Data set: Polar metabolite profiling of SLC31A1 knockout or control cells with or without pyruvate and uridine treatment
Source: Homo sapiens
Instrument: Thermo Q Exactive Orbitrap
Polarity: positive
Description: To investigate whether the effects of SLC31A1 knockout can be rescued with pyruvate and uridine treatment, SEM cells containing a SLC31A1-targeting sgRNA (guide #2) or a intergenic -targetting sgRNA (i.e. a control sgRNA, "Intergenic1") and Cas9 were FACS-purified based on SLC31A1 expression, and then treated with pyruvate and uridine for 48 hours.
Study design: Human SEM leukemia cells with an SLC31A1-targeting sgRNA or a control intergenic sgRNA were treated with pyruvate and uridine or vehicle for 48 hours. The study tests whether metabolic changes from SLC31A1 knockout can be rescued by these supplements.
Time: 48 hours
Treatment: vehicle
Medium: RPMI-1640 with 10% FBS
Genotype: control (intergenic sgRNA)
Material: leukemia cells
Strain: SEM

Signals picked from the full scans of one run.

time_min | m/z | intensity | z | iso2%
9.95 | 218.066 | 5.7e4 | - | -
9.95 | 457.302 | 5.2e4 | - | -
9.97 | 215.055 | 3.0e5 | - | -
9.97 | 472.129 | 3.0e5 | - | -
9.97 | 125.071 | 2.8e5 | - | -
9.97 | 615.149 | 2.1e5 | - | -
9.97 | 392.118 | 2.0e5 | - | -
9.97 | 143.154 | 1.3e5 | - | -
9.97 | 278.123 | 1.1e5 | - | -
9.97 | 323.107 | 1.0e5 | - | -
9.97 | 490.139 | 9.9e4 | - | -
9.97 | 324.058 | 9.3e4 | - | -
9.97 | 197.045 | 8.7e4 | - | -
9.97 | 351.091 | 8.6e4 | - | -
9.97 | 556.147 | 7.8e4 | - | -
9.97 | 126.055 | 7.8e4 | - | -
9.97 | 175.090 | 6.4e4 | - | -
9.97 | 445.977 | 5.1e4 | - | -
9.97 | 311.179 | 4.7e4 | - | -
9.97 | 452.321 | 4.6e4 | - | -
9.97 | 514.120 | 4.6e4 | - | -
10.00 | 233.065 | 3.5e5 | - | -
10.00 | 129.018 | 2.7e5 | - | -
10.00 | 325.075 | 2.6e5 | - | -
10.00 | 184.005 | 2.2e5 | - | -
10.00 | 630.066 | 2.0e5 | 1 | -
10.00 | 757.081 | 1.9e5 | 1 | -
10.00 | 451.119 | 1.4e5 | - | -
10.00 | 309.226 | 9.2e4 | - | -
10.00 | 260.053 | 8.7e4 | - | -
10.00 | 170.045 | 4.8e4 | - | -
10.02 | 155.082 | 7.8e4 | - | -
10.02 | 138.091 | 5.4e4 | - | -
10.02 | 416.139 | 5.4e4 | - | -
10.05 | 324.091 | 3.7e5 | - | -
10.05 | 194.118 | 1.3e5 | - | -
10.05 | 295.102 | 6.5e4 | - | -
10.05 | 371.059 | 5.8e4 | - | -
10.05 | 412.106 | 4.8e4 | - | -
10.07 | 658.024 | 1.4e5 | - | -
10.07 | 307.076 | 1.2e5 | - | -
10.07 | 439.019 | 1.1e5 | - | -
10.07 | 366.071 | 6.3e4 | - | -
10.07 | 305.097 | 6.3e4 | - | -
10.07 | 247.056 | 5.2e4 | - | -
10.07 | 290.269 | 3.4e4 | - | -
10.10 | 414.076 | 1.4e5 | - | -
10.10 | 381.042 | 8.4e4 | - | -
10.10 | 166.097 | 6.5e4 | - | -
10.10 | 154.050 | 6.1e4 | - | -
10.10 | 234.061 | 5.9e4 | - | -
10.10 | 139.039 | 4.8e4 | - | -
10.10 | 132.102 | 4.7e4 | - | -
10.10 | 172.116 | 3.5e4 | - | -
10.12 | 247.092 | 3.8e5 | - | -
10.12 | 248.076 | 3.3e5 | - | -
10.12 | 319.076 | 2.7e5 | - | -
10.12 | 295.113 | 2.6e5 | - | -
10.12 | 216.087 | 1.7e5 | - | -
10.12 | 213.087 | 1.6e5 | - | -
10.12 | 206.066 | 1.5e5 | - | -
10.12 | 259.092 | 1.3e5 | - | -
10.12 | 265.103 | 1.3e5 | - | -
10.12 | 249.045 | 1.2e5 | - | -
10.12 | 226.056 | 1.2e5 | - | -
10.12 | 173.056 | 1.1e5 | - | -
10.12 | 164.055 | 1.1e5 | - | -
10.12 | 235.092 | 1.0e5 | - | -
10.12 | 164.103 | 8.6e4 | - | -
10.12 | 481.099 | 8.0e4 | - | -
10.12 | 595.113 | 7.8e4 | - | -
10.12 | 436.107 | 7.8e4 | - | -
10.12 | 141.066 | 6.7e4 | - | -
10.12 | 290.087 | 6.6e4 | - | -
10.12 | 217.082 | 6.3e4 | - | -
10.12 | 153.066 | 5.7e4 | - | -
10.12 | 344.058 | 5.6e4 | - | -
10.12 | 379.133 | 5.5e4 | - | -
10.12 | 309.092 | 5.3e4 | - | -
10.12 | 129.066 | 5.2e4 | - | -
10.12 | 203.066 | 4.9e4 | - | -
10.12 | 438.122 | 4.8e4 | - | -
10.12 | 455.121 | 4.6e4 | - | -
10.12 | 188.092 | 4.6e4 | - | -
10.15 | 266.087 | 3.3e5 | - | -
10.15 | 444.134 | 2.3e5 | - | -
10.15 | 449.089 | 1.0e5 | - | -
10.15 | 244.045 | 9.4e4 | - | -
10.15 | 405.100 | 5.7e4 | - | -
10.15 | 187.071 | 4.9e4 | - | -
10.15 | 325.095 | 4.5e4 | - | -
10.15 | 159.149 | 3.9e4 | - | -
10.15 | 281.098 | 3.8e4 | - | -
10.17 | 358.097 | 2.0e5 | - | -
10.17 | 204.050 | 1.6e5 | - | -
10.17 | 246.061 | 1.5e5 | - | -
10.17 | 277.139 | 1.2e5 | - | -
10.17 | 332.060 | 1.1e5 | - | -
10.17 | 140.034 | 5.2e4 | - | -
10.17 | 607.100 | 4.6e4 | - | -
10.17 | 349.134 | 4.2e4 | - | -
10.17 | 429.061 | 3.6e4 | - | -
10.20 | 264.071 | 2.2e5 | - | -
10.20 | 363.053 | 2.0e5 | - | -
10.20 | 401.070 | 1.7e5 | - | -
10.20 | 349.053 | 1.4e5 | - | -
10.20 | 248.124 | 9.8e4 | - | -
10.20 | 390.063 | 9.0e4 | - | -
10.20 | 209.003 | 8.4e4 | - | -
10.20 | 171.186 | 4.6e4 | - | -
10.20 | 136.039 | 4.0e4 | - | -
10.20 | 168.029 | 3.5e4 | - | -
10.22 | 236.076 | 9.7e4 | - | -
10.22 | 137.046 | 7.6e4 | - | -
10.22 | 201.051 | 4.9e4 | - | -
10.22 | 386.128 | 4.2e4 | - | -
10.22 | 176.092 | 4.0e4 | - | -
10.22 | 158.045 | 3.6e4 | - | -
10.25 | 221.077 | 2.0e5 | - | -
10.25 | 353.107 | 1.2e5 | - | -
10.25 | 529.082 | 6.3e4 | - | -
10.25 | 425.092 | 5.6e4 | - | -
10.25 | 165.114 | 5.5e4 | - | -
10.25 | 313.143 | 4.4e4 | - | -
10.25 | 445.977 | 3.6e4 | - | -
10.25 | 176.055 | 3.0e4 | - | -
10.27 | 368.081 | 1.3e5 | - | -
10.27 | 262.103 | 8.7e4 | - | -
10.27 | 388.144 | 6.7e4 | - | -
10.27 | 488.003 | 5.2e4 | - | -
10.27 | 444.378 | 4.9e4 | - | -
10.27 | 584.144 | 4.8e4 | - | -
10.30 | 314.108 | 2.6e5 | - | -
10.30 | 390.102 | 1.1e5 | - | -
10.30 | 207.061 | 5.2e4 | - | -
10.30 | 250.056 | 4.2e4 | - | -
10.30 | 402.123 | 4.2e4 | - | -
10.32 | 391.086 | 3.6e5 | 1 | -
10.32 | 482.113 | 7.0e4 | - | -
10.32 | 430.119 | 4.7e4 | - | -
10.32 | 284.197 | 3.7e4 | - | -
10.35 | 248.087 | 6.9e4 | - | -
10.35 | 507.101 | 4.1e4 | - | -
10.35 | 175.090 | 3.7e4 | - | -
10.35 | 198.149 | 3.1e4 | - | -
10.37 | 335.097 | 9.9e4 | - | -
10.37 | 112.050 | 8.3e4 | - | -
10.37 | 346.039 | 6.1e4 | - | -
10.37 | 172.024 | 5.9e4 | - | -
10.37 | 868.131 | 5.3e4 | - | -
10.37 | 360.054 | 5.2e4 | - | -
10.37 | 327.070 | 5.1e4 | - | -
10.37 | 482.150 | 3.6e4 | - | -
10.37 | 203.007 | 3.5e4 | - | -
10.40 | 335.073 | 4.0e5 | 1 | -
10.40 | 322.112 | 5.3e4 | - | -
10.40 | 421.096 | 4.4e4 | - | -
10.40 | 98.096 | 3.8e4 | - | -
10.42 | 484.129 | 1.5e5 | - | -
10.42 | 243.026 | 7.3e4 | - | -
10.42 | 283.019 | 4.1e4 | - | -
10.45 | 369.053 | 2.3e5 | - | -
10.45 | 408.112 | 2.1e5 | - | -
10.45 | 489.084 | 1.0e5 | - | -
10.45 | 285.071 | 8.8e4 | - | -
10.45 | 350.107 | 6.8e4 | - | -
10.45 | 290.146 | 5.1e4 | - | -
10.45 | 357.055 | 3.7e4 | - | -
10.45 | 181.097 | 3.4e4 | - | -
10.48 | 184.067 | 1.1e5 | - | -
10.48 | 273.072 | 1.1e5 | - | -
10.48 | 389.069 | 1.1e5 | - | -
10.48 | 440.102 | 8.9e4 | - | -
10.48 | 304.102 | 6.8e4 | - | -
10.48 | 385.087 | 6.3e4 | - | -
10.48 | 245.027 | 5.8e4 | - | -
10.48 | 540.157 | 5.7e4 | - | -
10.48 | 323.060 | 4.9e4 | - | -
10.48 | 340.122 | 4.9e4 | - | -
10.48 | 386.092 | 4.6e4 | - | -
10.48 | 281.026 | 4.3e4 | - | -
10.48 | 232.043 | 4.2e4 | - | -
10.48 | 584.144 | 3.4e4 | - | -
10.48 | 544.151 | 3.4e4 | - | -
10.48 | 125.038 | 3.2e4 | - | -
10.50 | 223.075 | 4.0e5 | - | -
10.50 | 345.042 | 1.7e5 | - | -
10.50 | 523.129 | 7.8e4 | - | -
10.50 | 618.146 | 5.2e4 | - | -
10.50 | 403.097 | 4.2e4 | - | -
10.50 | 262.139 | 4.1e4 | - | -
10.53 | 227.055 | 3.0e5 | - | -
10.53 | 370.133 | 2.0e5 | - | -
10.53 | 442.118 | 1.7e5 | - | -
10.53 | 415.084 | 1.2e5 | - | -
10.53 | 317.047 | 1.1e5 | - | -
10.53 | 361.075 | 8.3e4 | - | -
10.53 | 363.032 | 7.9e4 | - | -
10.53 | 209.077 | 5.8e4 | - | -
10.53 | 598.141 | 5.5e4 | - | -
